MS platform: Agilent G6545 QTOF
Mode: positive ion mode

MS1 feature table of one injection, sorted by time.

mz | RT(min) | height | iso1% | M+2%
158.072 | 9.14 | 6.1e3 | - | -
991.554 | 9.14 | 6.0e3 | 59 | 25
523.246 | 9.15 | 1.1e4 | 33 | 20
133.101 | 9.15 | 7.3e3 | 13 | -
149.096 | 9.15 | 7.2e3 | 12 | -
189.113 | 9.15 | 7.0e3 | - | -
587.215 | 9.15 | 4.5e3 | 34 | 48
584.400 | 9.15 | 3.8e3 | 37 | -
401.284 | 9.16 | 8.4e3 | 32 | -
746.563 | 9.16 | 6.5e3 | 45 | 15
337.201 | 9.16 | 5.5e3 | 30 | -
171.102 | 9.16 | 3.3e3 | - | -
751.517 | 9.16 | 3.6e3 | 50 | -
707.491 | 9.19 | 7.2e3 | 44 | 13
702.536 | 9.20 | 1.4e4 | 41 | 13
730.567 | 9.21 | 4.5e3 | 44 | -
663.465 | 9.21 | 1.3e4 | 43 | 10
686.541 | 9.21 | 7.5e3 | 43 | 16
374.303 | 9.22 | 9.2e3 | 30 | -
137.964 | 9.22 | 6.5e3 | - | -
335.152 | 9.22 | 6.3e3 | 22 | 63
205.195 | 9.22 | 3.7e3 | - | -
352.322 | 9.23 | 1.5e4 | 26 | -
397.379 | 9.23 | 9.6e3 | 29 | -
800.507 | 9.23 | 8.9e3 | 53 | 15
335.294 | 9.23 | 2.8e3 | - | -
222.222 | 9.24 | 5.1e3 | - | -
642.515 | 9.25 | 1.2e4 | 38 | -
381.280 | 9.26 | 5.2e3 | 34 | -
392.272 | 9.26 | 4.3e3 | - | -
598.489 | 9.26 | 2.0e4 | 42 | -
543.489 | 9.26 | 7.6e3 | 41 | -
941.527 | 9.26 | 3.3e3 | 70 | 37
517.473 | 9.27 | 1.8e4 | 33 | -
367.189 | 9.27 | 1.1e4 | 24 | 36
286.253 | 9.28 | 1.3e4 | 23 | -
304.264 | 9.28 | 6.4e3 | 29 | -
806.398 | 9.28 | 3.5e3 | 45 | -
326.163 | 9.28 | 3.1e3 | - | -
485.112 | 9.28 | 2.7e3 | - | -
829.474 | 9.29 | 6.9e3 | 56 | 17
436.452 | 9.29 | 3.1e3 | 34 | -
507.524 | 9.29 | 2.7e3 | - | -
955.542 | 9.30 | 7.8e3 | 79 | 50
285.136 | 9.30 | 3.2e3 | - | -
283.176 | 9.31 | 6.8e3 | 16 | -
784.475 | 9.31 | 5.6e3 | 50 | 23
327.202 | 9.31 | 4.8e3 | 18 | -
551.425 | 9.31 | 4.0e3 | 43 | 24
533.504 | 9.31 | 1.7e4 | - | -
239.149 | 9.32 | 7.7e3 | 13 | -
377.327 | 9.34 | 7.6e3 | - | -
391.353 | 9.34 | 4.4e3 | - | -
512.504 | 9.34 | 3.3e3 | 33 | -
925.532 | 9.35 | 9.3e3 | 76 | 39
195.123 | 9.35 | 8.0e3 | - | -
135.926 | 9.35 | 3.7e3 | - | -
151.097 | 9.35 | 3.7e3 | - | -
604.437 | 9.35 | 2.9e3 | - | -
748.476 | 9.36 | 8.1e3 | 40 | 16
350.327 | 9.36 | 6.5e3 | 30 | -
531.489 | 9.37 | 1.8e4 | 36 | -
133.930 | 9.37 | 5.5e3 | - | -
127.973 | 9.37 | 3.1e3 | - | -
311.256 | 9.37 | 3.0e3 | - | -
141.935 | 9.38 | 2.9e3 | - | -
312.233 | 9.40 | 1.1e4 | 25 | -
300.233 | 9.41 | 9.1e3 | 28 | -
636.423 | 9.43 | 6.2e3 | 43 | -
667.562 | 9.43 | 3.9e3 | 51 | -
463.318 | 9.43 | 3.6e3 | 38 | -
450.322 | 9.44 | 9.1e3 | 29 | -
401.285 | 9.44 | 4.1e3 | 33 | -
520.355 | 9.44 | 2.8e3 | 53 | -
139.988 | 9.45 | 5.7e3 | - | -
561.535 | 9.46 | 1.4e4 | - | -
396.327 | 9.46 | 3.4e3 | 42 | -
367.264 | 9.46 | 3.2e3 | 34 | -
114.956 | 9.46 | 5.1e3 | - | -
460.235 | 9.46 | 4.1e3 | 36 | -
115.964 | 9.47 | 8.2e3 | - | -
438.504 | 9.47 | 5.8e3 | 34 | -
522.156 | 9.47 | 5.5e3 | 31 | 57
100.957 | 9.48 | 1.8e4 | - | -
298.217 | 9.49 | 5.5e3 | 23 | -
103.131 | 9.49 | 3.0e3 | - | -
975.564 | 9.50 | 3.1e3 | 66 | 23
562.539 | 9.50 | 5.2e3 | 27 | -
589.416 | 9.50 | 3.6e3 | 43 | -
116.952 | 9.50 | 2.8e3 | - | -
141.983 | 9.51 | 2.9e3 | - | -
286.253 | 9.52 | 1.7e4 | 20 | 4
304.264 | 9.52 | 7.4e3 | 28 | -
140.996 | 9.53 | 5.4e3 | - | -
128.107 | 9.53 | 3.0e3 | - | -
995.610 | 9.54 | 4.8e3 | 76 | -
530.348 | 9.55 | 9.1e3 | 40 | -
571.520 | 9.55 | 5.5e3 | 37 | -
684.378 | 9.56 | 6.5e3 | 43 | -
215.890 | 9.56 | 5.0e3 | - | -
